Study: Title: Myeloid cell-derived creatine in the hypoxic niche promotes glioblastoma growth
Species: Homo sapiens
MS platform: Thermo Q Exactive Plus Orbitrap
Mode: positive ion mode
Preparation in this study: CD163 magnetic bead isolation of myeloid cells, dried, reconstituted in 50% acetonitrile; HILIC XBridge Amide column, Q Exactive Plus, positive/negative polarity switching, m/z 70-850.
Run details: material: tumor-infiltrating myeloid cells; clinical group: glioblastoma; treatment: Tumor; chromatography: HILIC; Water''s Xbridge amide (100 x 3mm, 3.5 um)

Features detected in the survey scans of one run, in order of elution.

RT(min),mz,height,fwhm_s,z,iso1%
13.94,399.1442,9.7e4,20,-,-
13.94,381.9312,2.1e4,44,-,-
13.94,254.1599,2.1e4,48,-,-
13.94,94.0451,2.0e4,18,-,-
13.94,294.0584,1.7e4,36,-,-
13.94,142.1226,1.4e4,18,-,-
13.98,159.0916,2.2e4,100,-,-
13.98,115.0946,1.7e4,30,-,-
13.98,146.9803,1.2e4,12,-,-
14.01,438.7062,3.0e4,12,-,-
14.01,184.0654,2.4e4,26,-,-
14.01,496.8033,2.0e4,72,-,-
14.01,321.1306,1.9e4,40,-,-
14.01,208.0248,1.6e4,12,-,-
14.01,154.0973,1.6e4,30,-,-
14.01,200.2372,1.6e4,22,-,-
14.01,262.1400,1.6e4,8,-,-
14.04,89.0708,4.4e4,16,-,-
14.04,106.0498,1.8e4,34,-,-
14.04,105.0739,1.5e4,20,-,-
14.04,341.2176,1.5e4,20,-,-
14.04,307.0624,1.4e4,16,-,-
14.08,60.0446,4.1e5,84,-,-
14.08,124.0239,7.8e4,92,-,-
14.08,149.1285,6.9e4,16,-,-
14.08,121.0162,2.2e4,225,-,-
14.08,277.0319,2.1e4,28,-,-
14.08,208.0811,1.9e4,241,-,-
14.08,290.2689,1.7e4,40,-,-
14.08,387.1799,1.5e4,14,-,-
14.08,298.1858,1.4e4,22,-,-
14.11,134.1062,2.1e4,42,-,-
14.11,200.1110,1.7e4,24,-,-
14.14,338.1738,1.5e4,16,-,-
14.18,744.0818,1.4e5,10,1,35
14.18,265.2122,1.7e4,20,-,-
14.18,206.0825,1.6e4,12,-,-
14.21,124.0238,9.2e4,14,1,15
14.21,132.1072,2.6e4,28,-,-
14.21,62.9819,2.1e4,42,-,-
14.21,164.0819,2.0e4,26,-,-
14.21,185.1285,1.3e4,12,-,-
14.21,229.1990,1.2e4,16,-,-
14.24,74.0964,2.9e5,196,1,6
14.24,444.0314,2.2e5,28,1,12
14.24,234.0871,2.9e4,14,-,-
14.24,179.0637,2.5e4,102,-,-
14.24,466.0129,2.4e4,26,-,-
14.24,185.0494,1.3e4,14,-,-
14.28,159.1491,7.0e4,36,-,-
14.28,570.9985,3.7e4,20,-,-
14.28,82.9449,2.4e4,104,-,-
14.28,114.8928,2.0e4,28,-,-
14.28,481.9870,1.9e4,20,-,-
14.28,139.1229,1.6e4,18,-,-
14.31,508.0029,1.3e5,24,-,-
14.31,209.0783,2.6e4,40,-,-
14.31,138.0549,2.1e4,132,-,-
14.31,208.0249,1.8e4,14,-,-
14.31,106.9715,1.8e4,64,-,-
14.31,134.0712,1.6e4,22,-,-
14.31,180.0444,1.3e4,22,-,-
14.31,477.3097,1.2e4,20,-,-
14.34,207.1128,1.7e4,34,-,-
14.34,154.0974,1.6e4,24,-,-
14.34,124.0393,1.5e4,34,-,-
14.38,525.0293,2.8e4,18,-,-
14.38,152.1281,2.2e4,20,-,-
14.38,374.3626,2.0e4,32,-,-
14.41,94.0450,2.2e4,38,-,-
14.41,171.0764,2.0e4,220,-,-
14.41,67.0292,1.4e4,32,-,-
14.44,635.1411,6.9e4,10,-,-
14.44,83.0577,4.9e4,46,-,-
14.44,310.8286,2.7e4,156,-,-
14.44,247.0939,2.6e4,18,-,-
14.44,139.0502,2.3e4,54,-,-
14.44,150.1124,1.9e4,26,-,-
14.44,87.0553,1.5e4,8,-,-
14.48,651.1140,4.2e4,10,-,-
14.48,183.1239,1.4e4,18,-,-
14.48,509.0066,1.3e4,16,-,-
14.48,230.1750,1.1e4,12,-,-
14.51,337.1426,2.0e4,62,-,-
14.54,189.1346,4.2e4,18,-,-
14.54,186.1488,1.8e4,52,-,-
14.54,182.0775,1.8e4,12,-,-
14.54,98.0600,1.6e4,14,-,-
14.54,118.1226,1.2e4,18,-,-
14.58,89.0709,3.3e4,44,-,-
14.58,414.3210,1.4e4,16,-,-
14.61,132.0967,2.7e4,104,-,-
14.61,272.2336,1.6e4,18,-,-
14.61,352.8130,1.3e4,12,-,-
14.64,196.1081,1.2e4,26,-,-
14.68,100.0393,2.1e4,136,-,-
14.68,75.0998,1.6e4,32,-,-
14.68,301.9850,1.2e4,18,-,-
14.74,174.8959,2.2e5,351,-,-
14.74,124.0238,1.0e5,44,-,-
14.74,180.9038,7.8e4,315,-,-
14.74,205.1546,3.3e4,18,-,-
14.74,213.0748,2.7e4,28,-,-
14.74,174.1277,2.6e4,156,-,-
14.74,185.1284,2.2e4,22,-,-
14.74,258.2792,2.1e4,24,-,-
14.74,208.0250,2.1e4,48,-,-
14.74,62.9819,2.0e4,26,-,-
14.74,184.0656,2.0e4,16,-,-
14.74,197.1285,1.9e4,144,-,-
14.74,288.2538,1.9e4,42,-,-
14.74,392.8198,1.9e4,40,-,-
14.74,240.1524,1.6e4,30,-,-
14.78,316.0510,3.4e4,44,-,-
14.78,170.0811,2.2e4,84,-,-
14.78,115.0948,1.6e4,14,-,-
14.81,180.1091,2.5e4,10,-,-
14.81,145.1335,1.9e4,46,-,-
14.81,294.0583,1.5e4,20,-,-
14.81,328.1965,1.4e4,20,-,-
14.81,118.1168,1.3e4,24,-,-
14.85,77.0709,8.5e4,22,-,-
14.85,338.8892,4.2e4,184,-,-
14.85,176.1160,2.7e4,8,-,-
14.85,130.0975,2.7e4,26,-,-
14.85,360.8712,2.4e4,126,-,-
14.85,102.0662,2.0e4,90,-,-
14.85,259.0602,1.9e4,42,-,-
14.85,132.0849,1.8e4,8,-,-
14.85,183.1240,1.7e4,18,-,-
14.85,154.0974,1.6e4,22,-,-
14.85,179.9944,1.5e4,14,-,-
14.85,133.0317,1.5e4,14,-,-
14.88,502.0025,8.5e4,18,-,-
14.88,197.1008,3.7e4,18,-,-
14.91,133.0971,1.4e5,26,-,-
14.91,246.1812,4.4e4,14,-,-
14.91,67.0292,1.8e4,24,-,-
14.91,161.0921,1.7e4,20,-,-
14.91,523.9708,1.6e4,12,-,-
14.91,127.1230,1.6e4,20,-,-
14.95,260.1970,3.4e4,12,-,-
14.95,89.0708,3.4e4,16,-,-
14.95,389.2571,2.5e4,84,-,-
14.95,153.0658,2.5e4,164,-,-
14.95,345.2309,2.0e4,170,-,-
14.95,373.9111,1.8e4,34,-,-
14.95,473.2642,1.8e4,18,-,-
14.95,298.1858,1.7e4,16,-,-
14.95,216.8806,1.7e4,10,-,-
14.95,243.0742,1.6e4,20,-,-
14.95,452.8410,1.4e4,22,-,-
14.95,112.0757,1.4e4,40,-,-
14.95,302.9314,1.3e4,10,-,-
14.95,176.0918,1.3e4,24,-,-
14.98,142.1226,1.5e4,26,-,-
14.98,138.9194,1.4e4,14,-,-
15.01,304.0040,1.9e4,12,-,-
15.01,182.0774,1.6e4,32,-,-
15.01,106.9715,1.4e4,18,-,-
15.05,149.0709,2.2e4,189,-,-
15.05,126.0216,2.0e4,28,-,-
15.05,564.3581,1.8e4,24,-,-
15.05,341.9599,1.7e4,8,-,-
15.05,290.2688,1.4e4,12,-,-
15.08,161.1284,3.5e4,14,-,-
15.08,154.0934,1.6e4,14,-,-
15.11,189.1597,7.3e4,22,-,-
15.11,304.0319,2.7e4,42,-,-
15.11,405.2099,1.6e4,24,-,-
15.15,376.8453,3.0e4,138,-,-
15.15,337.1425,2.6e4,92,-,-
15.15,229.1034,2.2e4,14,-,-
15.15,197.1284,2.1e4,36,-,-
15.18,180.1091,2.2e4,136,-,-
15.18,134.1061,1.9e4,42,-,-
15.18,266.1517,1.8e4,20,-,-
15.18,204.0866,1.4e4,30,-,-
15.18,126.0913,1.4e4,28,-,-
15.18,118.0748,1.4e4,16,-,-
15.18,112.0869,1.3e4,14,-,-
15.21,77.0709,7.3e4,8,-,-
15.21,225.0889,3.4e4,22,-,-
15.21,201.0264,2.9e4,80,-,-
15.21,126.0662,2.6e4,267,-,-
15.21,131.0896,2.5e4,270,-,-
15.21,437.0429,2.3e4,66,-,-
15.21,160.1161,2.0e4,160,-,-
15.21,188.1648,1.8e4,20,-,-
15.21,202.1073,1.7e4,38,-,-
15.25,185.0766,8.4e4,70,1,21
15.25,206.0553,6.6e4,80,-,-
15.25,264.9755,1.7e4,12,-,-
15.25,232.8544,1.6e4,22,-,-
15.28,216.8805,2.0e4,48,-,-
15.28,262.0508,1.9e4,58,-,-
15.28,496.8038,1.8e4,18,-,-
15.28,206.0826,1.6e4,20,-,-
15.28,229.1989,1.5e4,32,-,-
15.28,286.2387,1.4e4,16,-,-
